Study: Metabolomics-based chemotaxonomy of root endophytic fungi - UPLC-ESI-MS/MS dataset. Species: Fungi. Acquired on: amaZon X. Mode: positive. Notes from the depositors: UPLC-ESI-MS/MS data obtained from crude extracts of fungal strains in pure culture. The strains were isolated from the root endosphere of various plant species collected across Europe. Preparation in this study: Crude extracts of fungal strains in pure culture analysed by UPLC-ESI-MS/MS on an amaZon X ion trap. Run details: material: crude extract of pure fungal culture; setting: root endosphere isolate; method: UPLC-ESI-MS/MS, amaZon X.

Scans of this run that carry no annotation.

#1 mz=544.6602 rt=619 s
x 528.211 intensity 12
x 527.187 intensity 41
x 526.242 intensity 100
x 514.209 intensity 6
x 509.212 intensity 8
x 508.240 intensity 9
x 500.254 intensity 13
x 498.278 intensity 5
x 485.225 intensity 4
x 483.256 intensity 7
x 482.266 intensity 4
x 436.193 intensity 7
x 434.093 intensity 5
x 418.172 intensity 7
x 376.265 intensity 4
x 375.224 intensity 10
x 323.244 intensity 5
x 295.221 intensity 7
x 281.278 intensity 11
x 255.184 intensity 8
x 229.158 intensity 8

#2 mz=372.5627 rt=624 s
x 354.313 intensity 33
x 336.314 intensity 6
x 301.252 intensity 27
x 300.288 intensity 100
x 282.269 intensity 40
x 265.241 intensity 6
x 116.132 intensity 61

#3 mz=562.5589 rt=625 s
x 546.243 intensity 100
x 545.227 intensity 41
x 544.259 intensity 43
x 543.229 intensity 12
x 527.272 intensity 12
x 526.227 intensity 27
x 514.297 intensity 7
x 510.235 intensity 8
x 509.206 intensity 17
x 499.244 intensity 6
x 484.249 intensity 25
x 440.270 intensity 6

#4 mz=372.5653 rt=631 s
x 356.229 intensity 5
x 355.202 intensity 13
x 354.994 intensity 11
x 354.304 intensity 36
x 353.389 intensity 4
x 353.278 intensity 19
x 336.320 intensity 9
x 335.246 intensity 10
x 317.284 intensity 6
x 310.270 intensity 5
x 301.247 intensity 26
x 300.265 intensity 100
x 298.301 intensity 6
x 293.838 intensity 4
x 284.236 intensity 9
x 283.270 intensity 70
x 282.291 intensity 41
x 269.177 intensity 4
x 265.209 intensity 6
x 117.119 intensity 9

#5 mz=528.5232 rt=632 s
x 512.259 intensity 5
x 511.288 intensity 33
x 510.239 intensity 100
x 500.237 intensity 10
x 499.205 intensity 6
x 498.227 intensity 26
x 484.258 intensity 8
x 483.306 intensity 37
x 482.309 intensity 14
x 480.491 intensity 4
x 472.667 intensity 5
x 471.237 intensity 5
x 470.286 intensity 14
x 455.181 intensity 6
x 404.203 intensity 9
x 393.206 intensity 8
x 392.243 intensity 6
x 369.370 intensity 6
x 368.390 intensity 58
x 335.185 intensity 11
x 322.090 intensity 5
x 272.178 intensity 4
x 255.169 intensity 8
x 254.082 intensity 6
x 239.165 intensity 5
x 237.138 intensity 5
x 229.159 intensity 5

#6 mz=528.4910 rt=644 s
x 511.241 intensity 45
x 510.254 intensity 100
x 500.292 intensity 10
x 498.244 intensity 18
x 493.326 intensity 4
x 492.215 intensity 9
x 485.297 intensity 4
x 484.209 intensity 7
x 483.207 intensity 22
x 482.295 intensity 19
x 470.290 intensity 5
x 468.251 intensity 5
x 467.249 intensity 6
x 455.156 intensity 5
x 423.232 intensity 4
x 422.257 intensity 12
x 404.186 intensity 10
x 388.159 intensity 4
x 387.163 intensity 5
x 376.210 intensity 4
x 375.276 intensity 5
x 336.266 intensity 14
x 335.212 intensity 51
x 282.216 intensity 8
x 272.073 intensity 4
x 256.157 intensity 6
x 255.142 intensity 28
x 254.137 intensity 8
x 229.102 intensity 6
x 171.037 intensity 4

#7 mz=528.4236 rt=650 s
x 513.170 intensity 4
x 512.272 intensity 13
x 511.271 intensity 35
x 510.227 intensity 100
x 509.341 intensity 40
x 508.273 intensity 6
x 501.170 intensity 5
x 500.247 intensity 5
x 499.257 intensity 6
x 498.246 intensity 20
x 494.227 intensity 5
x 485.236 intensity 5
x 484.183 intensity 4
x 483.261 intensity 18
x 482.286 intensity 17
x 470.269 intensity 7
x 467.312 intensity 5
x 422.237 intensity 7
x 405.114 intensity 4
x 404.223 intensity 11
x 336.263 intensity 9
x 335.236 intensity 43
x 327.148 intensity 4
x 280.185 intensity 5
x 279.226 intensity 7
x 272.114 intensity 5
x 255.155 intensity 30
x 254.130 intensity 8
x 171.146 intensity 6

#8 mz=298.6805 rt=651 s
x 282.022 intensity 8
x 281.219 intensity 36
x 280.272 intensity 6
x 279.156 intensity 100
x 277.022 intensity 9
x 275.772 intensity 8
x 271.053 intensity 5
x 270.299 intensity 6
x 268.210 intensity 5
x 261.146 intensity 5
x 255.272 intensity 10
x 253.300 intensity 17
x 253.095 intensity 17
x 242.053 intensity 21
x 239.054 intensity 4
x 237.966 intensity 4
x 229.161 intensity 9
x 227.137 intensity 14
x 215.021 intensity 5
x 211.147 intensity 7
x 199.085 intensity 16
x 197.051 intensity 5
x 187.116 intensity 9
x 185.052 intensity 4
x 179.038 intensity 12
x 167.182 intensity 11
x 159.146 intensity 10

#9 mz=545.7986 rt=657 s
x 530.205 intensity 6
x 529.213 intensity 21
x 528.224 intensity 4
x 526.237 intensity 5
x 511.244 intensity 6
x 510.262 intensity 15
x 485.285 intensity 8
x 467.270 intensity 4
x 377.313 intensity 6
x 336.236 intensity 14
x 335.215 intensity 100
x 229.205 intensity 9

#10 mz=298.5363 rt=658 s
x 280.196 intensity 25
x 279.779 intensity 6
x 279.167 intensity 100
x 278.145 intensity 23
x 271.147 intensity 14
x 270.147 intensity 11
x 267.990 intensity 10
x 265.042 intensity 18
x 263.071 intensity 5
x 262.053 intensity 10
x 261.150 intensity 20
x 256.147 intensity 5
x 251.150 intensity 5
x 244.124 intensity 11
x 243.211 intensity 40
x 239.117 intensity 14
x 235.115 intensity 7
x 233.198 intensity 38
x 229.147 intensity 7
x 195.086 intensity 7
x 187.022 intensity 9
x 184.019 intensity 5
x 175.084 intensity 5
x 147.147 intensity 5
x 137.055 intensity 9
x 135.146 intensity 6

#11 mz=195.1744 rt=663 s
x 176.959 intensity 69
x 174.926 intensity 92
x 152.084 intensity 91
x 123.178 intensity 100

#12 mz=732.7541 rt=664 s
x 716.411 intensity 24
x 715.410 intensity 100
x 714.714 intensity 7
x 713.410 intensity 7
x 671.372 intensity 4
x 650.130 intensity 5
x 547.234 intensity 13
x 309.122 intensity 5
x 301.215 intensity 8
x 257.041 intensity 8
x 221.118 intensity 5
